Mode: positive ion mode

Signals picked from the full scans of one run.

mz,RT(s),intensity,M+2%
100.515,435,1.5e1,-
139.994,435,1.5e1,-
117.970,435,6.3e0,-
528.178,435,3.3e1,-
114.976,435,8.1e0,-
100.515,436,1.5e1,-
149.959,437,5.1e0,-
100.015,437,6.1e0,-
113.021,437,5.9e0,-
236.943,438,6.1e0,-
158.008,439,1.0e1,-
182.994,440,3.0e1,-
110.023,440,2.7e1,-
100.020,440,6.1e0,-
102.096,440,3.0e1,-
185.993,440,1.6e1,-
107.077,440,4.7e0,-
141.002,441,1.1e1,-
101.068,441,6.1e0,-
186.971,442,3.2e1,-
113.027,442,7.1e0,-
185.991,443,2.4e1,-
142.979,443,1.0e1,-
111.523,443,9.1e0,-
115.971,443,1.8e1,-
130.974,444,4.1e1,-
201.020,444,2.6e1,-
112.523,444,8.1e0,-
303.887,444,1.1e1,-
127.972,444,5.1e0,-
139.995,445,1.8e1,-
158.006,445,1.1e1,-
155.006,446,4.3e1,-
159.970,448,1.3e1,-
279.106,448,9.1e0,-
156.019,448,6.1e0,-
153.973,448,4.1e0,-
147.122,449,2.7e1,-
165.134,449,4.0e1,-
201.015,450,2.7e1,-
285.076,450,1.4e1,-
141.005,450,9.1e0,-
149.959,450,8.1e0,-
186.965,451,2.9e1,-
140.002,451,1.1e1,-
117.937,451,5.1e0,-
102.096,452,2.4e1,-
362.298,453,2.7e1,-
267.077,453,2.7e1,-
301.267,453,1.7e1,-
683.476,453,1.7e1,-
710.409,453,5.1e0,-
369.207,453,2.0e1,-
175.084,453,5.8e0,-
135.124,454,1.8e1,-
142.976,454,1.5e1,-
195.592,454,8.1e0,-
145.931,454,6.1e0,-
817.327,454,6.1e0,-
387.177,454,3.7e1,-
159.971,454,8.6e0,-
241.897,455,1.1e1,-
140.999,455,8.0e0,-
182.987,456,3.5e1,-
186.961,457,2.3e1,-
101.065,457,5.1e0,-
114.973,457,9.3e0,-
388.178,458,9.1e0,-
133.109,459,3.0e1,-
268.088,459,2.7e1,-
177.133,459,1.3e1,-
119.094,460,2.2e1,-
162.145,461,3.1e1,-
186.968,461,2.8e1,-
366.166,461,2.6e1,-
137.136,461,1.8e1,-
201.014,461,2.6e1,-
128.960,462,4.0e1,-
141.000,462,8.1e0,-
143.965,463,1.1e1,-
182.990,463,2.8e1,-
169.988,463,1.7e1,-
172.004,463,9.1e0,-
100.020,463,8.1e0,-
112.522,464,1.0e1,-
241.897,464,1.3e1,-
119.085,464,1.2e1,-
155.002,465,3.6e1,-
111.527,465,1.3e1,-
158.010,465,1.2e1,-
101.072,466,6.1e0,-
130.972,466,4.4e1,-
186.965,466,2.7e1,-
137.137,466,9.9e0,-
101.016,466,5.1e0,-
127.969,466,4.1e0,-
258.899,467,8.1e0,-
112.519,467,6.9e0,-
128.958,468,4.2e1,-
102.095,468,2.3e1,-
111.990,468,2.2e1,-
100.016,468,8.1e0,-
102.026,469,8.1e0,-
137.983,469,1.1e1,-
114.983,469,1.1e1,-
107.083,469,4.1e0,-
137.997,470,7.1e0,-
158.010,472,1.0e1,-
129.965,472,4.1e0,-
201.018,472,3.2e1,-
111.523,472,1.3e1,-
113.019,472,8.1e0,-
110.522,472,5.1e0,-
149.960,473,9.1e0,-
171.999,473,1.0e1,-
638.260,474,3.0e1,-
639.255,474,2.3e1,-
130.012,474,9.1e0,-
283.244,474,6.1e0,-
102.513,474,5.1e0,-
567.327,475,3.9e1,-
186.965,476,3.6e1,-
155.006,476,3.6e1,-
111.989,476,1.8e1,-
184.991,476,1.4e1,-
143.966,476,1.2e1,-
102.038,476,6.1e0,-
321.906,476,4.1e0,-
112.966,477,1.1e1,-
303.894,477,1.0e1,-
137.991,478,9.8e0,-
149.962,478,8.1e0,-
111.522,479,1.3e1,-
185.997,480,2.0e1,-
158.005,480,8.1e0,-
111.528,480,1.2e1,-
513.287,480,5.1e0,-
169.985,482,1.1e1,-
184.999,482,1.1e1,-
153.983,482,5.1e0,-
567.329,482,2.4e1,-
112.964,483,1.6e1,-
113.020,483,1.0e1,-
117.970,483,7.1e0,-
100.010,483,5.7e0,-
201.015,483,3.1e1,-
638.254,483,1.3e1,-
114.971,484,9.1e0,-
141.004,485,9.1e0,-
145.964,485,8.6e0,-
171.154,485,5.1e0,-
186.967,487,3.1e1,-
111.985,487,1.4e1,-
158.007,487,1.2e1,-
127.972,487,5.1e0,-
115.971,488,2.2e1,-
107.075,488,6.1e0,-
169.979,489,1.1e1,-
113.022,491,8.3e0,-
126.967,491,7.1e0,-
304.898,491,4.1e0,-
186.969,491,3.4e1,-
144.989,491,6.2e0,-
153.985,492,6.5e0,-
130.974,492,4.3e1,-
155.006,493,4.2e1,-
158.011,493,1.5e1,-
107.081,493,4.1e0,-
111.525,494,1.2e1,-
172.001,494,9.1e0,-
127.974,494,4.1e0,-
112.521,494,8.1e0,-
117.967,495,9.1e0,-
201.015,495,3.1e1,-
112.963,495,1.4e1,-
142.966,495,1.2e1,-
149.025,495,5.1e0,-
102.016,496,6.1e0,-
128.954,497,3.7e1,-
139.992,497,2.2e1,-
159.975,497,1.6e1,-
169.985,498,1.1e1,-
113.021,498,1.0e1,-
236.954,498,4.2e0,-
228.199,498,2.1e1,-
101.014,499,5.1e0,-
223.997,499,5.1e0,-
165.988,499,4.1e0,-
155.010,500,3.2e1,-
115.970,500,1.6e1,-
102.517,500,4.1e0,-
109.024,500,5.1e0,-
111.988,501,1.8e1,-
107.074,501,4.1e0,-
219.024,501,4.1e0,-
110.023,501,2.8e1,-
366.158,501,5.1e0,-
130.976,502,4.1e1,-
143.964,502,1.5e1,-
100.016,504,6.1e0,-
101.515,504,4.1e0,-
115.972,505,2.1e1,-
303.889,505,7.8e0,-
186.965,506,3.2e1,-
127.979,506,4.1e0,-
137.989,507,6.1e0,-
185.992,507,1.9e1,-
303.895,507,1.4e1,-
147.967,508,6.1e0,-
111.526,508,1.4e1,-
142.966,508,8.1e0,-
117.966,508,8.1e0,-
112.962,509,1.3e1,-
100.513,509,2.6e1,-
158.012,509,1.0e1,-
117.943,510,5.1e0,-
497.327,510,4.1e0,-
100.515,510,2.2e1,-
391.281,510,4.1e0,-
139.991,511,2.7e1,-
184.991,511,1.7e1,-
143.967,511,1.4e1,-
112.525,511,9.6e0,-
111.527,512,1.5e1,-
201.018,512,2.9e1,-
275.898,512,8.1e0,-
126.971,512,8.1e0,-
201.013,513,3.0e1,-
169.985,513,1.9e1,-
113.521,513,5.1e0,-
182.989,514,4.1e1,-
185.993,514,1.5e1,-
130.972,514,4.2e1,-
224.004,514,7.1e0,-
112.519,515,7.1e0,-
141.001,515,1.0e1,-
143.958,515,6.1e0,-
155.006,516,4.1e1,-
100.513,516,2.3e1,-
102.095,516,2.2e1,-
102.039,516,5.1e0,-
111.989,517,1.9e1,-
115.974,517,1.9e1,-
303.896,517,1.5e1,-
172.002,518,1.0e1,-
130.012,518,6.3e0,-
107.076,520,4.1e0,-
144.994,521,5.6e0,-
186.967,521,3.4e1,-
131.971,522,5.1e0,-
169.982,522,1.9e1,-
102.095,522,1.8e1,-
102.020,522,7.4e0,-
156.994,523,9.3e0,-
129.970,523,4.1e0,-
101.014,523,4.1e0,-
158.008,524,1.0e1,-
149.956,524,6.1e0,-
156.005,524,6.1e0,-
110.024,525,3.3e1,-
112.524,525,1.0e1,-
127.974,526,5.1e0,-
147.972,527,7.7e0,-
243.892,528,6.1e0,-
275.213,529,2.1e1,-
114.021,529,4.6e0,-
125.969,529,4.1e0,-
113.014,530,1.1e1,-
115.967,530,1.6e1,-
147.966,530,6.1e0,-
169.992,531,1.5e1,-
100.022,531,6.1e0,-
170.992,531,4.4e0,-
155.001,532,3.5e1,-
143.965,532,1.7e1,-
130.012,532,1.1e1,-
111.986,533,2.1e1,-
275.900,533,5.1e0,-
172.000,533,1.1e1,-
117.968,533,6.1e0,-
125.975,533,5.1e0,-
114.980,534,1.0e1,-
113.024,534,1.0e1,-
141.001,534,9.7e0,-
158.005,534,9.1e0,-
102.096,535,2.2e1,-
185.993,535,2.0e1,-
102.130,536,7.1e0,-
143.968,537,1.4e1,-
275.894,537,6.9e0,-
155.003,537,4.3e1,-
111.524,537,1.9e1,-
182.989,538,3.0e1,-
258.897,538,7.1e0,-
121.074,539,2.3e1,-
141.001,539,5.7e0,-
100.514,540,2.5e1,-
156.979,540,7.1e0,-
125.986,540,4.1e0,-
130.974,540,3.9e1,-
100.512,540,2.1e1,-
112.524,540,8.1e0,-
101.074,541,6.1e0,-
420.240,541,5.1e0,-
303.881,541,5.1e0,-
267.132,541,2.9e1,-
113.016,541,9.1e0,-
180.997,541,4.1e0,-
102.100,542,2.3e1,-
487.257,542,5.1e0,-
143.963,542,1.4e1,-
159.977,543,1.3e1,-
153.992,543,9.1e0,-
107.073,543,9.1e0,-
137.983,543,8.1e0,-
282.911,543,8.1e0,-
202.987,543,5.1e0,-
155.004,544,3.6e1,-
405.227,544,8.1e0,-
111.525,545,1.5e1,-
145.964,545,9.9e0,-
100.017,545,6.1e0,-
486.121,546,1.4e1,-
389.193,546,1.2e1,-
110.523,546,8.1e0,-
117.967,546,6.1e0,-
100.511,547,1.6e1,-
115.971,548,2.0e1,-
112.963,548,1.4e1,-
182.990,548,3.8e1,-
186.967,548,3.6e1,-
130.008,549,5.1e0,-
466.238,550,2.4e1,-
241.890,550,1.9e1,-
419.230,550,1.9e1,-
117.937,550,5.1e0,-
130.974,551,4.2e1,-
139.992,551,1.7e1,-
112.522,551,1.0e1,-
126.964,552,7.1e0,-
466.229,553,2.0e1,-
111.522,553,1.9e1,-
159.970,553,1.1e1,-
488.269,553,9.8e0,-
199.012,553,5.1e0,-
114.980,554,8.1e0,-
125.975,554,4.1e0,-
486.112,555,1.6e1,-
404.211,555,1.2e1,-
243.897,555,9.1e0,-
409.176,555,3.9e1,-
102.093,555,1.6e1,-
112.522,555,1.1e1,-
153.979,555,5.1e0,-
138.974,555,4.1e0,-
142.969,556,1.4e1,-
115.974,556,1.5e1,-
185.993,556,1.5e1,-
126.960,557,7.3e0,-
101.017,557,5.1e0,-
102.031,558,6.9e0,-
110.521,558,5.1e0,-
171.997,559,1.5e1,-
117.945,559,4.7e0,-
143.966,560,1.9e1,-
111.524,560,1.5e1,-
100.015,560,8.1e0,-
130.971,560,3.7e1,-
114.976,560,1.0e1,-
130.010,560,7.1e0,-
112.520,561,1.5e1,-
100.022,561,5.1e0,-
213.894,561,4.1e0,-
100.514,561,2.7e1,-
111.984,562,1.9e1,-
185.992,562,1.6e1,-
114.019,562,5.1e0,-
147.971,563,5.1e0,-
165.993,563,8.1e0,-
113.022,564,1.1e1,-
140.968,564,7.1e0,-
139.992,565,2.1e1,-
201.016,565,3.4e1,-
124.970,565,5.1e0,-
101.510,566,5.1e0,-
126.969,566,5.5e0,-
182.992,567,3.9e1,-
138.985,567,6.3e0,-
178.995,567,5.1e0,-
111.988,567,2.3e1,-
185.988,567,1.2e1,-
213.892,567,5.1e0,-
102.099,568,1.5e1,-
130.970,568,3.2e1,-
143.964,568,1.3e1,-
110.023,569,3.5e1,-
128.957,570,3.7e1,-
185.993,570,1.5e1,-
158.015,570,9.6e0,-
186.967,571,3.9e1,-
